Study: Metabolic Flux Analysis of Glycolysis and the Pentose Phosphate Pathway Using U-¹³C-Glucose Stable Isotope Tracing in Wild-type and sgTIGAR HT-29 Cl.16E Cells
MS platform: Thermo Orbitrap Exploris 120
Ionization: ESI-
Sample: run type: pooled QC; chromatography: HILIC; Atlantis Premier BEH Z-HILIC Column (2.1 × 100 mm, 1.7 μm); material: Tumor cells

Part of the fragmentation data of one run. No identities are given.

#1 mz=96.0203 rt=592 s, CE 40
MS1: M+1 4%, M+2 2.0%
<mz_values>96.0207 76.4732 57.7075 56.7899</mz_values>
<intensity_values>100 8 10 9</intensity_values>

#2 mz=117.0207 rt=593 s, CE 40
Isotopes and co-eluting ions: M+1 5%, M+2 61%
<mz_values>117.0213 88.1255</mz_values>
<intensity_values>100 12</intensity_values>

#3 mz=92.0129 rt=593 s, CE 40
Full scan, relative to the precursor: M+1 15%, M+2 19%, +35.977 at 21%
<mz_values>76.9447 71.0996 71.0791 66.0101</mz_values>
<intensity_values>100 86 89 81</intensity_values>

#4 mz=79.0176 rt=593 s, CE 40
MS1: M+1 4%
<mz_values>79.0180</mz_values>
<intensity_values>100</intensity_values>

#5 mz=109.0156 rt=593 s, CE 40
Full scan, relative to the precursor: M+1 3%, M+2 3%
<mz_values>109.0163 99.2063 97.4086 64.7722 53.7872</mz_values>
<intensity_values>100 25 25 25 26</intensity_values>

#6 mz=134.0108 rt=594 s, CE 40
<mz_values>134.0118 107.0366 107.0242 93.0211 66.0100</mz_values>
<intensity_values>100 8 36 9 54</intensity_values>

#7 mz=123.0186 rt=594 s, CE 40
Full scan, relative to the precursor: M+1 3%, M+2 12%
<mz_values>123.0318 123.0195</mz_values>
<intensity_values>37 100</intensity_values>

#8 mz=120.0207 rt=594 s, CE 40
<mz_values>93.0209 66.0100 65.0147</mz_values>
<intensity_values>100 12 2</intensity_values>

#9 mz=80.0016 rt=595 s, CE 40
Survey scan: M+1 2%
<mz_values>80.0019 55.3490 53.3743</mz_values>
<intensity_values>100 20 16</intensity_values>

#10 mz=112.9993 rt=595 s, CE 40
<mz_values>113.0000 106.3980 68.6807</mz_values>
<intensity_values>100 18 13</intensity_values>

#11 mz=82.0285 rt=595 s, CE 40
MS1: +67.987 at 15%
<mz_values>82.0287 70.0012 62.8479 60.5670</mz_values>
<intensity_values>100 10 11 12</intensity_values>

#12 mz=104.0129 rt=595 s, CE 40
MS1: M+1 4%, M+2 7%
<mz_values>104.0134 84.5012 52.2751</mz_values>
<intensity_values>100 29 30</intensity_values>
